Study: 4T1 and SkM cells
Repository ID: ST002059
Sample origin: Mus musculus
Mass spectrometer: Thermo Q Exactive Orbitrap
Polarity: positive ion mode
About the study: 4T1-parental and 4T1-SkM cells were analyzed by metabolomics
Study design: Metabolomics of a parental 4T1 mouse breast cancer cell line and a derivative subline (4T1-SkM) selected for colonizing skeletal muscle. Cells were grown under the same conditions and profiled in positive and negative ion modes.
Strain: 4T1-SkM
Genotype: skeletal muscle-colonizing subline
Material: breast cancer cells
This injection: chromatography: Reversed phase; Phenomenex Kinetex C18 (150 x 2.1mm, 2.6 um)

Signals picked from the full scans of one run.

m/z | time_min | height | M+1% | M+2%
429.240 | 3.44 | 1.1e4 | - | -
413.266 | 3.44 | 9.4e3 | - | -
366.373 | 3.44 | 6.6e3 | 30 | -
409.183 | 3.44 | 5.6e3 | - | -
634.452 | 3.44 | 2.1e3 | - | -
134.530 | 3.44 | 2.0e3 | - | -
391.284 | 3.45 | 4.2e4 | 25 | -
149.023 | 3.45 | 8.2e3 | - | -
340.357 | 3.45 | 6.4e3 | - | -
643.587 | 3.45 | 2.6e3 | - | -
130.533 | 3.49 | 3.8e3 | - | -
154.990 | 3.49 | 2.3e3 | - | -
419.315 | 3.49 | 2.0e3 | - | -
291.272 | 3.49 | 1.5e4 | 11 | -
708.511 | 3.49 | 9.8e3 | - | -
663.452 | 3.49 | 4.9e3 | 44 | -
112.520 | 3.49 | 3.7e3 | - | -
556.442 | 3.49 | 2.5e3 | - | -
172.956 | 3.49 | 2.3e3 | - | -
276.280 | 3.49 | 2.0e3 | - | -
814.686 | 3.49 | 2.0e3 | - | -
304.300 | 3.49 | 2.0e3 | - | -
152.022 | 3.49 | 2.0e3 | - | -
342.337 | 3.51 | 2.3e3 | - | -
680.480 | 3.52 | 2.7e3 | - | -
194.096 | 3.52 | 2.0e3 | - | -
526.431 | 3.53 | 2.1e3 | - | -
91.006 | 3.54 | 9.5e3 | - | -
504.359 | 3.54 | 4.1e3 | - | -
102.077 | 3.54 | 1.9e3 | - | -
518.339 | 3.54 | 1.1e4 | - | -
459.302 | 3.54 | 1.0e4 | 34 | -
476.328 | 3.54 | 6.4e3 | - | -
81.045 | 3.56 | 4.2e4 | 5 | -
114.893 | 3.56 | 1.9e3 | - | -
100.063 | 3.57 | 1.8e4 | - | -
99.055 | 3.57 | 1.3e4 | - | -
85.040 | 3.57 | 1.3e4 | - | -
94.053 | 3.57 | 1.1e4 | - | -
167.093 | 3.57 | 4.7e3 | - | -
68.050 | 3.57 | 4.6e3 | - | -
176.106 | 3.57 | 4.1e3 | - | -
72.068 | 3.57 | 3.7e3 | - | -
100.039 | 3.57 | 3.4e3 | - | -
133.033 | 3.58 | 4.1e3 | - | -
148.112 | 3.58 | 3.9e3 | - | -
531.407 | 3.58 | 3.6e3 | - | -
138.066 | 3.59 | 6.0e3 | - | -
148.087 | 3.59 | 5.0e3 | - | -
134.071 | 3.59 | 5.0e3 | - | -
227.175 | 3.59 | 4.4e3 | - | -
120.056 | 3.59 | 3.7e3 | - | -
135.066 | 3.59 | 3.6e3 | - | -
84.056 | 3.59 | 3.0e3 | - | -
746.604 | 3.59 | 2.3e3 | - | -
174.957 | 3.60 | 7.6e3 | - | -
137.082 | 3.60 | 3.7e3 | - | -
321.146 | 3.60 | 2.2e3 | - | -
179.093 | 3.60 | 3.0e4 | 10 | -
140.082 | 3.60 | 2.8e4 | - | -
135.079 | 3.60 | 7.2e3 | - | -
91.006 | 3.61 | 1.0e4 | - | -
290.847 | 3.61 | 2.5e3 | - | -
84.057 | 3.62 | 1.3e4 | - | -
90.507 | 3.62 | 5.5e3 | - | -
112.519 | 3.63 | 2.7e3 | - | -
99.055 | 3.65 | 1.3e4 | - | -
94.053 | 3.65 | 1.1e4 | - | -
85.040 | 3.65 | 1.1e4 | - | -
149.082 | 3.65 | 6.4e3 | - | -
167.093 | 3.65 | 6.3e3 | - | -
112.063 | 3.65 | 5.8e3 | - | -
135.079 | 3.65 | 5.3e3 | - | -
71.060 | 3.65 | 4.9e3 | - | -
153.090 | 3.65 | 4.0e3 | - | -
85.048 | 3.66 | 2.4e3 | - | -
133.033 | 3.66 | 3.2e3 | - | -
106.039 | 3.66 | 2.5e3 | - | -
109.022 | 3.66 | 2.4e3 | - | -
229.199 | 3.66 | 2.3e3 | - | -
342.336 | 3.68 | 4.7e3 | - | -
157.989 | 3.69 | 7.4e3 | - | -
100.063 | 3.70 | 6.7e3 | - | -
85.040 | 3.70 | 6.3e3 | - | -
90.507 | 3.70 | 5.0e3 | - | -
126.094 | 3.70 | 2.5e3 | - | -
73.028 | 3.71 | 2.0e3 | - | -
364.357 | 3.72 | 8.9e3 | 23 | -
263.170 | 3.73 | 5.0e3 | - | -
262.671 | 3.73 | 4.1e3 | - | -
284.295 | 3.73 | 2.7e3 | - | -
242.657 | 3.73 | 2.1e3 | - | -
90.507 | 3.74 | 7.1e3 | - | -
74.071 | 3.74 | 6.7e3 | - | -
335.198 | 3.74 | 2.8e3 | - | -
81.988 | 3.74 | 2.4e3 | - | -
214.150 | 3.74 | 2.2e3 | - | -
342.860 | 3.74 | 2.0e3 | - | -
103.050 | 3.75 | 2.8e4 | - | -
91.006 | 3.75 | 1.8e4 | - | -
